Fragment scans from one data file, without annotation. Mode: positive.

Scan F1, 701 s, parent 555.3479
{468.3832, 80}
{468.3695, 46}
{467.3031, 44}
{453.2844, 45}
{425.3105, 41}
{425.2942, 40}
{425.2909, 47}
{383.3149, 45}
{379.2172, 64}
{379.2141, 91}
{379.2111, 89}
{351.2152, 93}
{351.2122, 46}
{300.1826, 52}
{203.0750, 55}
{189.0965, 54}
{175.0764, 84}
{161.0644, 57}
{161.0604, 67}
{147.0823, 100}
{119.0883, 44}
{100.1135, 43}

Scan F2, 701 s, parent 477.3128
{477.3174, 100}
{475.3205, 21}
{440.3443, 6}
{419.3836, 3}
{353.2111, 4}

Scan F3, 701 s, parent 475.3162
{475.3205, 35}
{475.3171, 100}
{473.3622, 1}
{457.3341, 1}
{439.4063, 1}
{430.3113, 1}
{429.3317, 1}
{371.2675, 1}
{271.1201, 1}
{165.0984, 1}

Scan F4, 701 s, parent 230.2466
{230.2461, 65}
{212.2402, 16}
{212.2379, 100}

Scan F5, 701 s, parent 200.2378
{200.2408, 100}
{200.2386, 67}
{117.1493, 1}
{117.1475, 1}
{116.1457, 10}
{116.1440, 4}
{114.1295, 1}

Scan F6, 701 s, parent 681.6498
{681.6590, 100}
{681.6549, 51}
{681.6508, 23}
{681.6467, 39}
{679.5977, 13}
{665.6632, 12}
{664.4651, 14}
{663.6384, 15}
{663.6343, 20}
{663.4675, 35}
{663.4593, 21}
{663.4512, 24}
{646.6346, 18}
{645.6384, 7}
{621.4440, 21}
{509.4517, 5}
{503.3317, 6}
{184.0757, 24}
{118.1348, 25}
{117.1407, 35}
{100.1293, 22}
{100.1151, 80}

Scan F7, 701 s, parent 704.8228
{704.8168, 57}
{703.0098, 39}
{682.1047, 43}
{617.7073, 43}
{574.0477, 42}
{552.3758, 37}
{477.3554, 39}
{417.0374, 56}
{407.4218, 40}
{387.2822, 40}
{359.2628, 36}
{333.8672, 50}
{315.7331, 43}
{307.2048, 45}
{147.1034, 97}
{145.1245, 53}
{133.0870, 75}
{131.1091, 61}
{129.0921, 100}
{121.0606, 38}
{115.0752, 40}
{103.0777, 99}

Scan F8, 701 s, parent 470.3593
{470.3655, 100}
{455.3357, 28}
{454.3414, 18}
{453.3382, 68}
{339.2507, 7}
{329.3091, 11}
{323.2578, 16}
{285.2809, 25}
{258.1214, 9}
{257.1220, 44}
{257.1144, 55}
{240.1113, 6}
{197.0780, 7}
{195.0799, 13}
{153.0503, 7}
{151.0549, 29}
{151.0491, 7}
{141.1673, 6}
{133.0852, 9}
{108.0342, 8}
{107.0281, 59}
{97.1022, 13}

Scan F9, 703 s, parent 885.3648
{792.2836, 19}
{651.3568, 13}
{495.3371, 22}
{489.3063, 18}
{413.2735, 22}
{368.1865, 15}
{255.2402, 14}
{217.0814, 26}
{213.1944, 19}
{173.1227, 35}
{159.1588, 16}
{157.1358, 22}
{155.0725, 26}
{130.1627, 30}
{130.1609, 23}
{127.0391, 21}
{119.0900, 17}
{119.0883, 19}
{113.1357, 23}
{102.0662, 14}
{101.0629, 22}
{101.0613, 100}

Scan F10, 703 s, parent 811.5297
{811.5346, 100}
{811.5302, 29}
{811.5256, 21}
{811.5211, 29}
{794.5002, 16}
{739.4193, 15}
{722.4370, 25}
{721.4434, 19}
{721.4391, 30}
{721.4349, 15}
{720.4335, 87}
{720.4293, 54}
{709.5150, 22}
{692.4284, 20}
{632.3564, 15}
{590.2978, 46}
{507.2569, 16}
{263.1087, 20}
{199.1332, 16}
{138.0659, 15}
{130.1591, 19}
{118.1417, 21}

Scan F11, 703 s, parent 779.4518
{779.4588, 100}
{779.4544, 14}
{779.4500, 37}
{777.5760, 15}
{777.5628, 11}
{764.5218, 8}
{764.5174, 16}
{764.5087, 14}
{761.5927, 3}
{707.3909, 17}
{688.4380, 7}
{646.3895, 21}
{529.3052, 16}
{494.1702, 7}
{475.3205, 13}
{473.3863, 13}
{422.2493, 9}
{381.2263, 21}
{229.1445, 23}
{227.2085, 19}
{99.1199, 23}

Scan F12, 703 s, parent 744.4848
{744.4899, 27}
{744.4855, 22}
{725.4175, 13}
{667.4420, 15}
{653.3911, 28}
{653.3829, 13}
{640.3970, 13}
{612.3891, 33}
{612.3852, 25}
{611.3845, 27}
{611.3806, 100}
{611.3766, 23}
{579.3111, 12}
{562.4904, 20}
{538.3123, 19}
{537.3192, 13}
{537.3118, 22}
{537.3082, 27}
{537.3045, 20}
{537.3008, 33}
{104.1087, 13}
{102.1285, 13}

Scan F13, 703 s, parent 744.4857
{744.4899, 86}
{668.4508, 60}
{656.4079, 29}
{655.4083, 34}
{655.3921, 42}
{654.4094, 39}
{654.4053, 28}
{654.3932, 53}
{653.4113, 34}
{653.3991, 42}
{653.3951, 59}
{653.3911, 100}
{653.3870, 50}
{611.3845, 48}
{611.3806, 51}
{611.3766, 70}
{553.3233, 29}
{537.3155, 29}
{537.3118, 37}
{537.3082, 31}
{537.3045, 36}
{537.3008, 45}

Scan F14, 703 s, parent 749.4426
{749.4523, 26}
{749.4481, 32}
{749.4437, 100}
{749.4394, 41}
{747.5717, 3}
{747.5544, 2}
{747.5284, 3}
{747.5198, 4}
{747.5068, 4}
{746.9799, 3}
{715.4372, 1}
{671.4572, 4}
{660.3938, 3}
{656.4848, 1}
{539.3101, 4}
{400.2071, 3}
{247.1333, 2}
{238.1198, 5}
{212.1505, 3}
{97.1038, 4}
{97.1022, 1}

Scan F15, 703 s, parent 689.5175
{689.5248, 16}
{689.5206, 100}
{689.5165, 58}
{653.4637, 16}
{596.3488, 14}
{523.2872, 15}
{523.2764, 14}
{497.3192, 16}
{485.2494, 16}
{485.2459, 13}
{483.3714, 58}
{483.3645, 14}
{293.1414, 13}
{269.1747, 17}
{233.0795, 17}
{223.1371, 14}
{177.1295, 15}
{125.0998, 15}
{125.0963, 14}
{125.0592, 19}
{102.0934, 15}
{97.1053, 18}

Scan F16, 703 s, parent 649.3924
{649.3982, 19}
{649.3942, 8}
{649.3901, 11}
{649.3861, 5}
{635.4916, 5}
{635.4757, 5}
{419.2671, 5}
{340.2236, 5}
{296.2311, 6}
{227.2181, 5}
{227.2062, 20}
{227.2038, 30}
{227.2014, 11}
{227.1990, 11}
{171.1448, 15}
{171.1427, 31}
{171.1406, 100}
{171.1386, 33}
{161.1206, 4}
{127.1140, 4}
{123.1210, 9}
{113.0987, 5}

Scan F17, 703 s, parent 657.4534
{657.4610, 33}
{657.4569, 100}
{657.4529, 19}
{655.5175, 1}
{641.4332, 1}
{609.4011, 2}
{581.3935, 1}
{568.3636, 1}
{568.3523, 2}
{567.3619, 2}
{567.3582, 4}
{567.3544, 3}
{567.3506, 3}
{567.3469, 3}
{525.3353, 1}
{466.2959, 2}
{465.2932, 1}
{465.2830, 1}
{433.2633, 2}
{433.2600, 1}
{171.1386, 1}
{133.1034, 1}

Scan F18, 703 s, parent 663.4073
{663.4146, 62}
{663.4105, 100}
{663.4064, 30}
{661.4866, 2}
{661.4785, 5}
{661.4704, 1}
{661.4582, 3}
{584.5068, 1}
{584.4725, 3}
{395.2404, 2}
{382.2575, 2}
{315.2924, 1}
{166.0969, 6}
{153.0542, 5}
{151.0763, 1}
{151.0743, 5}
{141.1279, 7}
{138.0826, 1}
{95.0869, 4}
{95.0452, 3}

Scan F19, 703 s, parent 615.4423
{615.4510, 40}
{615.4471, 100}
{615.4432, 55}
{511.4082, 2}
{497.3756, 2}
{483.2915, 1}
{469.3721, 2}
{424.3170, 1}
{391.3887, 1}
{343.2119, 2}
{327.2534, 1}
{213.1183, 1}
{125.0980, 2}
{121.0693, 2}
{101.0232, 2}

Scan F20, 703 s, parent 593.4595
{591.4694, 74}
{556.4501, 85}
{553.3493, 65}
{467.3612, 61}
{409.2260, 79}
{403.2255, 84}
{397.2819, 65}
{327.2591, 59}
{312.3028, 67}
{311.3038, 64}
{311.3010, 58}
{311.2982, 100}
{309.2912, 71}
{293.1197, 74}
{287.0907, 90}
{263.2471, 61}
{177.1126, 65}
{155.1119, 69}
{149.1344, 69}
{135.1165, 64}
{101.0581, 68}
{99.1167, 70}

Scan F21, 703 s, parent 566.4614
{566.4664, 19}
{566.4626, 22}
{566.4589, 28}
{550.4462, 28}
{549.4419, 30}
{549.4382, 20}
{549.4345, 38}
{494.2896, 10}
{493.2853, 9}
{383.2190, 9}
{312.3000, 35}
{312.2972, 18}
{312.2944, 9}
{311.3010, 43}
{311.2982, 100}
{311.2954, 50}
{311.2899, 13}
{269.2913, 8}
{221.1422, 11}
{177.1168, 9}
{133.0870, 8}
{95.0884, 9}

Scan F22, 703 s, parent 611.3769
{509.2769, 29}
{509.2733, 100}
{509.2698, 46}
{438.2543, 35}
{437.2624, 27}
{437.2558, 26}
{437.2492, 89}
{381.1831, 28}
{282.1719, 49}
{252.1418, 29}
{252.1318, 26}
{251.1291, 62}
{238.1198, 33}
{238.1173, 40}
{227.2062, 27}
{210.0886, 44}
{207.1760, 25}
{182.0851, 26}
{177.0958, 25}
{152.0821, 28}
{124.0521, 34}
{97.0618, 40}

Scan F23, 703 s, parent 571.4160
{571.4230, 81}
{571.4193, 100}
{496.3083, 1}
{481.3238, 1}
{481.3134, 1}
{480.3085, 1}
{453.7892, 1}
{440.2614, 1}
{426.3279, 1}
{424.3138, 1}
{423.3183, 1}
{423.3118, 1}
{422.3045, 1}
{422.3012, 1}
{422.2947, 1}
{384.3335, 1}
{379.2511, 1}
{379.2480, 1}
{201.1340, 1}
{170.1189, 1}
{127.0356, 1}
{114.0907, 1}

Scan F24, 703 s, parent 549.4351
{547.3954, 12}
{533.4434, 11}
{531.3686, 14}
{521.3659, 14}
{514.4144, 18}
{495.2984, 10}
{443.3271, 17}
{399.3445, 14}
{313.2838, 9}
{312.3055, 31}
{312.3028, 11}
{312.3000, 25}
{311.3038, 34}
{311.3010, 100}
{311.2982, 73}
{311.2926, 40}
{310.9972, 9}
{246.1456, 23}
{212.0354, 19}
{143.1079, 13}
{133.0870, 14}
{108.0819, 12}

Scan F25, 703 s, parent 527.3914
{527.3946, 100}
{527.3909, 44}
{485.0962, 1}
{393.3326, 1}
{355.3259, 1}
{338.3432, 1}
{269.1591, 1}
{237.1527, 1}
{229.1947, 1}
{130.1609, 3}
{125.0945, 2}
{109.1012, 2}
{97.0664, 2}

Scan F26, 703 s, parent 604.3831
{604.3909, 61}
{604.3870, 33}
{604.3831, 56}
{604.3792, 52}
{531.2994, 20}
{475.2344, 20}
{452.3193, 20}
{306.8698, 17}
{271.2632, 17}
{263.1702, 63}
{263.1677, 36}
{263.1651, 60}
{207.1055, 31}
{207.1033, 26}
{177.1337, 22}
{177.1316, 100}
{177.1295, 79}
{177.1274, 42}
{163.0782, 20}
{163.0762, 31}
{125.0980, 17}
{121.0676, 17}

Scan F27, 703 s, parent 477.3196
{477.3243, 41}
{477.3209, 84}
{477.3174, 100}
{424.1445, 3}
{418.3196, 3}
{415.1453, 1}
{309.2801, 6}
{283.2692, 5}
{224.1580, 2}
{197.2289, 6}
{145.1035, 5}
{142.1736, 8}
{129.1047, 4}
{100.1135, 8}

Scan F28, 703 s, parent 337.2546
{337.2541, 28}
{321.3145, 47}
{321.3116, 26}
{297.0776, 20}
{294.3222, 25}
{254.2490, 30}
{239.1499, 43}
{239.1475, 31}
{239.1402, 13}
{231.1750, 33}
{207.2147, 61}
{184.1701, 40}
{159.0831, 22}
{142.1246, 6}
{133.0779, 47}
{133.0670, 100}
{127.0872, 28}
{123.0824, 43}
{113.0718, 19}
{106.0738, 50}
{105.0720, 29}
{105.0687, 5}

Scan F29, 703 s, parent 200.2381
{200.2408, 100}
{200.2386, 39}
{116.1474, 2}
{116.1457, 6}
{116.1440, 4}
{116.1423, 1}

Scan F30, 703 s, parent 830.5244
{830.5294, 100}
{815.5010, 35}
{814.4995, 34}
{813.4941, 52}
{781.4808, 31}
{781.4763, 31}
{740.4337, 50}
{739.4235, 39}
{711.4442, 32}
{619.4130, 45}
{619.4091, 37}
{619.4051, 69}
{605.3353, 33}
{229.0870, 30}
{228.2053, 32}
{125.1316, 42}
{121.0902, 49}
{103.0777, 44}
{103.0745, 44}
{101.0613, 32}
{99.1183, 35}
{99.0805, 43}

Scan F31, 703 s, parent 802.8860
{800.9005, 26}
{799.5147, 34}
{673.1371, 26}
{660.1136, 32}
{650.8004, 31}
{636.7551, 38}
{561.0184, 33}
{476.9792, 34}
{430.8195, 33}
{415.2676, 41}
{372.7641, 29}
{325.8798, 32}
{322.7522, 29}
{317.2146, 26}
{310.1951, 31}
{263.7037, 27}
{207.1237, 27}
{133.0943, 27}
{133.0888, 55}
{129.0939, 37}
{105.0720, 59}
{101.0979, 100}

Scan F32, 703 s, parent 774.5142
{774.5253, 62}
{774.5165, 37}
{772.1522, 35}
{767.1938, 37}
{548.4016, 38}
{523.3921, 34}
{394.7881, 29}
{349.2574, 29}
{308.2249, 32}
{299.2415, 36}
{292.7059, 38}
{288.6968, 62}
{215.1486, 37}
{187.1350, 34}
{173.1206, 29}
{157.1060, 28}
{147.1034, 47}
{145.1245, 39}
{133.0870, 28}
{131.1109, 35}
{115.1125, 32}
{103.0777, 100}

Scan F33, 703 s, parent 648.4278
{648.4280, 100}
{646.9199, 30}
{646.9159, 31}
{646.9119, 29}
{646.6506, 30}
{646.4136, 39}
{646.1243, 47}
{637.9360, 31}
{632.9049, 29}
{606.4011, 31}
{556.6067, 34}
{530.7095, 31}
{515.4041, 32}
{492.9695, 39}
{355.7252, 28}
{346.7782, 31}
{342.7788, 35}
{298.7441, 32}
{249.1721, 45}
{173.1518, 28}
{115.1142, 36}
{101.0613, 44}

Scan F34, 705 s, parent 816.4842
{816.4941, 61}
{816.4896, 28}
{816.4851, 99}
{816.4806, 100}
{814.5626, 13}
{762.4346, 9}
{755.5342, 9}
{751.4481, 18}
{725.4132, 18}
{724.4474, 8}
{699.4445, 14}
{699.4403, 17}
{638.4110, 3}
{625.3620, 11}
{583.3155, 12}
{558.3043, 7}
{551.2844, 12}
{533.2791, 16}
{491.8509, 20}
{441.3297, 4}
{199.1376, 26}

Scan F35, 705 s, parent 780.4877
{780.4959, 100}
{780.4915, 76}
{780.4871, 32}
{780.4827, 32}
{780.4783, 17}
{778.5458, 12}
{778.4400, 11}
{765.5140, 23}
{609.3348, 12}
{593.4387, 11}
{561.3404, 12}
{469.3584, 14}
{391.2074, 13}
{227.2085, 14}
{227.2062, 15}
{200.2363, 12}
{179.1077, 14}
{141.1429, 12}
{140.0561, 14}
{123.1193, 15}
{112.1177, 11}
{103.0745, 12}

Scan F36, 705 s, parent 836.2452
{836.2455, 81}
{834.2360, 34}
{834.0763, 37}
{833.5607, 39}
{829.4459, 29}
{816.4941, 38}
{803.0262, 50}
{321.2295, 31}
{203.1674, 38}
{186.1246, 29}
{158.0960, 41}
{149.1093, 37}
{145.1302, 45}
{145.1245, 72}
{143.1079, 29}
{133.0888, 100}
{133.0870, 78}
{131.0729, 31}
{103.0761, 37}
{102.1014, 44}
{102.0694, 31}
{101.0597, 35}

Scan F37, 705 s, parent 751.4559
{751.4653, 61}
{751.4567, 89}
{749.4567, 74}
{749.4481, 100}
{739.5954, 6}
{716.4478, 4}
{692.8776, 7}
{605.3275, 4}
{539.3577, 4}
{379.2664, 9}
{337.2279, 8}
{327.8969, 7}
{289.2045, 7}
{279.6953, 8}
{213.0883, 5}
{191.1097, 4}
{165.0903, 7}
{153.0600, 7}
{137.0576, 6}
{131.0494, 7}

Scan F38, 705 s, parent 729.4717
{686.5197, 30}
{667.4502, 30}
{656.4119, 61}
{655.4083, 100}
{655.4042, 36}
{655.4001, 69}
{653.3991, 43}
{653.3911, 37}
{593.3733, 48}
{593.3694, 48}
{553.3084, 30}
{551.3178, 29}
{549.2900, 36}
{537.3375, 31}
{537.3008, 47}
{523.3270, 46}
{509.3126, 57}
{417.2246, 32}
{337.1641, 37}
{167.0718, 32}
{133.0670, 35}
{114.0637, 31}

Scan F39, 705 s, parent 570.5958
{570.6074, 27}
{570.6036, 100}
{570.5999, 67}
{570.5961, 75}
{570.5923, 69}
{570.5885, 21}

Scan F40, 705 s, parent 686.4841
{686.4907, 22}
{686.4865, 100}
{686.4824, 47}
{684.5584, 10}
{684.5336, 16}
{667.4706, 10}
{610.4002, 14}
{567.3582, 9}
{567.3356, 14}
{539.3651, 10}
{485.2320, 9}
{481.3515, 9}
{468.2259, 14}
{397.2158, 18}
{197.1956, 11}
{155.0725, 8}
{134.0916, 13}
{123.0754, 12}
{121.1041, 9}
{110.1121, 10}
{109.1045, 12}
{103.0777, 8}

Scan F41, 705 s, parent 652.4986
{652.5067, 73}
{652.5027, 84}
{652.4987, 59}
{652.4946, 12}
{635.4717, 4}
{227.2085, 16}
{227.2062, 10}
{227.2038, 31}
{227.2014, 5}
{227.1990, 6}
{199.1733, 7}
{172.1468, 5}
{172.1448, 17}
{171.1427, 36}
{171.1406, 100}
{171.1386, 58}
{133.0852, 5}
{110.1054, 5}

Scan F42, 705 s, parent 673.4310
{673.4282, 31}
{653.4637, 36}
{483.3784, 32}
{483.3680, 32}
{483.3436, 33}
{475.2448, 29}
{399.2308, 61}
{321.1389, 29}
{320.1937, 30}
{253.1842, 29}
{227.1323, 39}
{225.0935, 31}
{189.1139, 32}
{175.0974, 36}
{172.1095, 32}
{155.0745, 31}
{153.1676, 36}
{143.0701, 35}
{126.1004, 41}
{125.0963, 100}
{125.0945, 46}
{97.1022, 30}

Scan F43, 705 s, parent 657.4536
{657.4610, 27}
{657.4569, 100}
{609.4050, 2}
{609.3973, 2}
{568.3636, 3}
{568.3560, 2}
{567.3619, 2}
{567.3582, 5}
{567.3544, 9}
{567.3506, 4}
{539.3688, 1}
{539.3651, 2}
{539.3615, 3}
{539.3577, 2}
{539.3541, 1}
{507.3316, 1}
{465.2932, 1}
{465.2864, 3}
{437.2195, 1}
{391.2199, 1}
{391.2137, 2}
{171.1427, 1}

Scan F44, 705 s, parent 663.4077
{663.4146, 25}
{663.4105, 100}
{663.4064, 15}
{660.4669, 2}
{659.4642, 2}
{658.4581, 3}
{657.4489, 3}
{652.5027, 3}
{652.4987, 4}
{611.4119, 1}
{569.3661, 1}
{568.3636, 2}
{568.3598, 3}
{568.3560, 2}
{567.3582, 5}
{567.3544, 5}
{567.3506, 2}
{465.2830, 2}
{227.2062, 3}
{155.1040, 1}
{151.0763, 4}
{103.0826, 2}

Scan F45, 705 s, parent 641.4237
{610.4080, 17}
{609.4089, 22}
{581.4125, 15}
{568.3598, 17}
{567.3544, 100}
{540.3675, 16}
{539.3615, 74}
{539.3541, 50}
{508.3359, 24}
{507.3352, 49}
{479.2666, 17}
{466.2925, 25}
{465.2864, 89}
{437.2227, 33}
{433.2567, 56}
{391.2168, 24}
{391.2105, 34}
{360.1919, 14}
{359.1879, 19}
{161.0624, 15}
{125.0980, 17}
{99.1183, 19}

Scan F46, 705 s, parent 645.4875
{645.4938, 48}
{645.4898, 100}
{643.4919, 7}
{643.4759, 17}
{628.3769, 6}
{572.3754, 12}
{536.8028, 5}
{535.3246, 6}
{465.2898, 10}
{394.2231, 18}
{388.2032, 11}
{181.0863, 2}
{131.0024, 15}

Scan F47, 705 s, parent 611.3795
{573.3815, 23}
{573.3777, 35}
{509.2841, 67}
{509.2769, 32}
{509.2733, 29}
{437.2657, 23}
{437.2591, 48}
{437.2558, 100}
{437.2525, 50}
{437.2492, 25}
{380.2180, 46}
{380.2149, 28}
{365.1967, 24}
{310.0504, 21}
{309.1439, 28}
{308.1972, 22}
{252.1293, 21}
{215.0605, 36}
{124.0521, 25}
{124.0468, 28}
{109.1029, 23}
{99.0459, 21}

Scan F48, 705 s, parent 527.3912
{527.3982, 96}
{527.3946, 100}
{527.3873, 14}
{511.4010, 1}
{509.3875, 3}
{433.0758, 1}
{423.1297, 1}
{413.2735, 1}
{349.3549, 3}
{327.2562, 3}
{245.1376, 2}
{243.1252, 5}
{229.1468, 4}
{153.0718, 3}
{130.1645, 3}
{130.1609, 3}
{111.0793, 3}
{109.1029, 3}
{107.0869, 3}
{105.0703, 6}
{95.0869, 4}

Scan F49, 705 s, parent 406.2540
{406.2585, 82}
{406.2552, 100}
{406.2521, 21}
{392.2239, 5}
{391.2293, 10}
{390.2297, 14}
{390.2079, 10}
{197.1180, 7}
{196.1164, 9}
{196.1142, 6}
{196.1120, 7}
{196.1098, 11}
{195.1064, 6}
{194.0989, 7}
{133.0670, 7}
{120.0906, 10}
{119.0986, 4}
{119.0900, 5}
{119.0883, 12}
{119.0866, 24}
{118.0678, 5}
{118.0610, 3}

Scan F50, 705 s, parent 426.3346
{426.3409, 20}
{426.3376, 26}
{426.3344, 25}
{409.3187, 34}
{409.3123, 25}
{409.3091, 92}
{409.3059, 21}
{329.3063, 19}
{215.0860, 24}
{214.0929, 27}
{213.0929, 86}
{213.0906, 100}
{195.0821, 49}
{151.0549, 64}
{151.0529, 35}
{151.0510, 30}
{133.0888, 23}
{113.1373, 19}
{108.0277, 19}
{107.0281, 28}
{99.1183, 18}
{95.0869, 19}

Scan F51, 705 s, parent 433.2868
{433.2929, 100}
{433.2896, 53}
{396.3124, 4}
{355.2812, 14}

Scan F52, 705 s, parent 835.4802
{835.4917, 18}
{835.4871, 15}
{835.4825, 100}
{835.4780, 41}
{833.5105, 19}
{831.6774, 15}
{831.6638, 15}
{831.4997, 14}
{830.6478, 23}
{817.4743, 14}
{816.5032, 15}
{816.4987, 33}
{816.4896, 47}
{781.4808, 14}
{697.3606, 16}
{575.7224, 16}
{256.1600, 16}
{155.1827, 16}
{147.1034, 15}
{130.1645, 16}
{112.1227, 15}
{103.0761, 15}

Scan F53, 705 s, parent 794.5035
{792.5905, 31}
{792.5816, 30}
{792.4704, 36}
{720.4505, 30}
{720.4335, 100}
{720.4250, 58}
{707.4036, 35}
{660.4060, 36}
{631.3315, 49}
{616.3765, 32}
{590.2978, 35}
{559.3466, 31}
{545.2863, 39}
{536.2208, 60}
{535.2333, 31}
{252.1368, 35}
{173.0458, 32}
{160.0792, 48}
{151.0782, 36}
{136.0770, 35}
{130.1627, 34}
{95.0514, 36}

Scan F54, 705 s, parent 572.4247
{482.3262, 52}
{481.3307, 65}
{481.3168, 100}
{481.3134, 44}
{469.4063, 36}
{469.3447, 36}
{423.3150, 56}
{407.2369, 35}
{380.2519, 44}
{355.2842, 41}
{352.1873, 36}
{329.2002, 38}
{307.2353, 35}
{243.1055, 38}
{231.1030, 42}
{185.0977, 55}
{159.1189, 40}
{157.1041, 49}
{135.0816, 36}
{111.1176, 52}
{97.0680, 42}
{95.0930, 43}

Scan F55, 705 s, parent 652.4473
{650.6834, 47}
{650.4738, 39}
{650.4295, 44}
{639.4456, 46}
{610.9001, 49}
{590.0405, 56}
{584.0256, 41}
{475.3205, 40}
{428.2813, 60}
{426.2756, 39}
{410.9637, 63}
{316.2303, 41}
{310.2173, 41}
{279.7139, 39}
{273.2030, 65}
{145.1245, 39}
{131.1091, 39}
{129.0939, 43}
{115.1176, 50}
{115.1142, 60}
{103.0777, 59}
{101.0613, 100}

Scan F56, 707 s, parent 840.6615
{823.4810, 14}
{811.4986, 15}
{749.4048, 18}
{681.3620, 18}
{679.4041, 13}
{659.3343, 13}
{438.2245, 13}
{413.2671, 18}
{201.2394, 17}
{201.2371, 23}
{200.2475, 15}
{200.2430, 14}
{200.2408, 100}
{200.2386, 75}
{200.2363, 27}
{200.1849, 18}
{200.1670, 14}
{199.1711, 13}
{167.0351, 17}
{147.1053, 31}
{141.0941, 15}
{127.0391, 17}

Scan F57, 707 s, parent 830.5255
{756.5032, 57}
{740.4380, 51}
{739.4278, 76}
{712.4393, 56}
{711.4274, 51}
{638.3711, 58}
{638.3591, 75}
{627.3474, 67}
{475.4273, 58}
{429.1909, 60}
{200.1424, 73}
{147.1034, 80}
{133.0888, 82}
{125.1033, 60}
{103.0954, 55}
{102.0934, 92}
{102.0918, 56}
{101.0581, 68}
{100.1151, 50}
{99.1183, 100}
{99.0790, 68}
{97.1022, 54}

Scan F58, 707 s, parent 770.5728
{753.5418, 5}
{696.4553, 5}
{691.4017, 5}
{681.3909, 7}
{681.3661, 6}
{656.4200, 5}
{637.4132, 7}
{547.3326, 5}
{538.4077, 5}
{504.1971, 5}
{181.0523, 6}
{133.1381, 5}
{131.1652, 12}
{130.1627, 56}
{130.1609, 100}
{130.1591, 16}
{129.1029, 8}
{128.1459, 5}
{128.1441, 21}
{123.0474, 6}
{102.0918, 6}
{95.0869, 10}

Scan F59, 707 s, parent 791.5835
{791.5898, 100}
{791.5854, 49}
{791.5809, 46}
{791.5765, 15}
{789.5726, 11}
{788.2898, 10}
{720.4293, 16}
{682.4597, 10}
{585.3400, 11}
{585.3286, 9}
{444.2959, 9}
{255.1670, 9}
{185.1041, 12}
{171.0683, 10}
{155.0725, 11}
{148.1056, 14}
{127.0391, 17}
{111.1159, 11}
{104.0749, 17}
{102.0694, 10}
{95.0869, 10}
{95.0514, 11}

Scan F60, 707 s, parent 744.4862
{729.4793, 26}
{727.4704, 35}
{697.4565, 18}
{668.4467, 32}
{667.4461, 100}
{655.4123, 56}
{655.4042, 80}
{654.4013, 21}
{653.3911, 56}
{653.3829, 62}
{613.3867, 25}
{612.3774, 45}
{611.3845, 66}
{611.3766, 58}
{595.3882, 17}
{593.3848, 22}
{566.2972, 20}
{553.3456, 22}
{537.3045, 82}
{407.1699, 17}
{161.0624, 20}
{102.1285, 31}

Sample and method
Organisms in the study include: Penicillium atramentosum, Vibrio cholerae O1 biovar El Tor
Instrument: timsTOF fleX
Preparation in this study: LC-TIMS-MS/MS and MALDI-TIMS-qTOF imaging on a timsTOF fleX; samples at 1 mg/mL in methanol.
Study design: Raw timsTOF fleX data were converted to open formats (mzML, imzML) with the TIMSCONVERT workflow to preserve ion mobility data. Samples include extracts from Penicillium atramentosum and Vibrio cholerae, alongside a methanol solvent control.
Method: timsTOF fleX
Project: TIMSCONVERT Raw Data LC-TIMS-MS/MS MALDI-TIMS-qTOF-DD MAALDI-TIMS-qTOF-IMS
